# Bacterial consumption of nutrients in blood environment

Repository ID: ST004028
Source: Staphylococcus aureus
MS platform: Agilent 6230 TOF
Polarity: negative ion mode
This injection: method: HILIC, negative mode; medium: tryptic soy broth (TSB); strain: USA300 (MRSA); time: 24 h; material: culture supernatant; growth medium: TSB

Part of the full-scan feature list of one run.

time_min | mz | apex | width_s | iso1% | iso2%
12.76 | 1158.093 | 1.1e4 | 21 | 36 | -
12.76 | 884.453 | 9.9e3 | 6 | 55 | -
12.76 | 883.411 | 9.6e3 | 5 | - | -
12.76 | 350.144 | 9.4e3 | 5 | - | -
12.76 | 542.245 | 5.5e3 | 5 | - | -
12.78 | 381.223 | 2.1e4 | 5 | - | -
12.78 | 417.202 | 1.9e4 | 4 | - | -
12.78 | 511.275 | 1.7e4 | 5 | 30 | -
12.78 | 435.244 | 1.3e4 | 4 | - | -
12.78 | 419.189 | 1.3e4 | 4 | - | -
12.78 | 383.204 | 1.2e4 | 5 | - | -
12.78 | 525.278 | 1.1e4 | 4 | - | -
12.78 | 557.293 | 1.0e4 | 5 | - | -
12.78 | 639.296 | 9.5e3 | 7 | 47 | -
12.79 | 410.216 | 4.1e4 | 5 | 23 | -
12.79 | 530.293 | 3.6e4 | 4 | - | -
12.79 | 309.169 | 2.6e4 | 4 | 18 | 28
12.79 | 273.192 | 1.9e4 | 4 | - | -
12.79 | 475.287 | 1.8e4 | 5 | - | -
12.79 | 422.252 | 1.7e4 | 5 | - | -
12.79 | 579.324 | 1.5e4 | 5 | 46 | -
12.79 | 154.972 | 1.2e4 | 34 | - | -
12.79 | 531.290 | 1.1e4 | 4 | - | -
12.79 | 387.185 | 1.1e4 | 4 | - | -
12.79 | 408.235 | 9.1e3 | 4 | - | -
12.79 | 772.401 | 7.9e3 | 4 | - | -
12.79 | 644.340 | 7.2e3 | 4 | - | -
12.79 | 633.339 | 6.7e3 | 4 | - | -
12.79 | 424.248 | 6.2e3 | 4 | - | -
12.79 | 375.153 | 6.1e3 | 4 | - | -
12.79 | 374.240 | 5.7e3 | 5 | - | -
12.79 | 438.240 | 5.4e3 | 4 | - | -
12.81 | 446.192 | 2.4e4 | 5 | 26 | -
12.81 | 606.288 | 1.7e4 | 5 | - | -
12.81 | 204.968 | 9.5e3 | 40 | - | -
12.81 | 366.191 | 7.6e3 | 4 | - | -
12.81 | 871.466 | 5.6e3 | 5 | - | -
12.81 | 137.007 | 5.4e3 | 52 | - | -
12.83 | 342.179 | 4.0e4 | 4 | - | -
12.83 | 420.195 | 4.0e4 | 5 | - | -
12.83 | 344.177 | 1.6e4 | 4 | - | -
12.83 | 593.339 | 1.0e4 | 5 | - | -
12.83 | 581.288 | 8.6e3 | 5 | - | -
12.83 | 111.882 | 6.1e3 | 9 | - | -
12.83 | 296.980 | 6.1e3 | 71 | - | -
12.83 | 730.390 | 5.2e3 | 6 | - | -
12.84 | 170.833 | 1.7e4 | 18 | - | -
12.84 | 528.269 | 1.5e4 | 7 | 35 | -
12.84 | 168.835 | 1.3e4 | 9 | - | -
12.84 | 572.319 | 7.7e3 | 4 | - | -
12.86 | 805.431 | 2.8e4 | 5 | 41 | -
12.86 | 501.259 | 7.4e3 | 7 | - | -
12.86 | 758.439 | 7.1e3 | 5 | 65 | -
12.86 | 677.371 | 6.7e3 | 5 | - | -
12.88 | 574.191 | 1.5e4 | 5 | 36 | 46
12.88 | 434.228 | 1.1e4 | 4 | - | -
12.88 | 754.330 | 1.0e4 | 4 | 44 | -
12.88 | 630.228 | 7.1e3 | 4 | - | -
12.88 | 614.200 | 6.5e3 | 4 | - | -
12.88 | 398.252 | 5.5e3 | 4 | - | -
12.89 | 705.232 | 6.2e3 | 5 | - | -
12.89 | 232.936 | 5.7e3 | 9 | - | -
12.89 | 388.174 | 5.5e3 | 5 | - | -
12.91 | 296.972 | 6.1e3 | 4 | - | -
12.94 | 757.455 | 8.9e3 | 4 | - | -
12.94 | 1007.473 | 5.6e3 | 5 | - | -
12.96 | 870.534 | 5.8e3 | 5 | 66 | -
12.98 | 663.267 | 8.5e3 | 5 | 36 | -
12.99 | 1011.508 | 2.4e4 | 5 | 62 | 27
12.99 | 485.226 | 1.9e4 | 5 | 31 | -
12.99 | 838.455 | 1.0e4 | 5 | 115 | -
13.01 | 1033.490 | 1.5e4 | 5 | - | -
13.03 | 90.147 | 1.0e4 | 11 | - | -
13.03 | 665.327 | 5.9e3 | 5 | - | -
13.04 | 1038.003 | 7.6e3 | 25 | - | -
13.04 | 218.962 | 6.6e3 | 18 | - | -
13.06 | 781.423 | 1.7e4 | 5 | 46 | 40
13.06 | 745.446 | 7.0e3 | 6 | - | -
13.06 | 111.886 | 6.5e3 | 11 | - | -
13.09 | 885.506 | 7.2e3 | 6 | 67 | -
13.11 | 757.447 | 3.9e4 | 5 | 47 | 12
13.11 | 258.954 | 1.7e4 | 31 | - | -
13.11 | 152.978 | 8.1e3 | 25 | - | -
13.11 | 592.276 | 5.3e3 | 6 | 63 | -
13.11 | 323.070 | 5.2e3 | 150 | - | -
13.13 | 280.937 | 1.5e4 | 113 | - | -
13.13 | 198.943 | 8.0e3 | 26 | - | -
13.14 | 324.941 | 2.4e4 | 38 | - | -
13.14 | 264.938 | 1.6e4 | 47 | - | -
13.14 | 374.923 | 1.4e4 | 154 | - | -
13.14 | 622.285 | 9.9e3 | 6 | 41 | -
13.16 | 246.947 | 2.2e4 | 7 | - | -
13.16 | 196.943 | 2.1e4 | 41 | - | -
13.16 | 291.942 | 1.1e4 | 39 | - | -
13.16 | 232.942 | 7.3e3 | 11 | - | -
13.16 | 222.983 | 6.7e3 | 41 | - | -
13.16 | 231.955 | 6.2e3 | 35 | - | -
13.18 | 212.963 | 2.2e4 | 38 | - | -
13.18 | 308.941 | 1.9e4 | 48 | 21 | -
13.18 | 168.949 | 1.3e4 | 40 | - | -
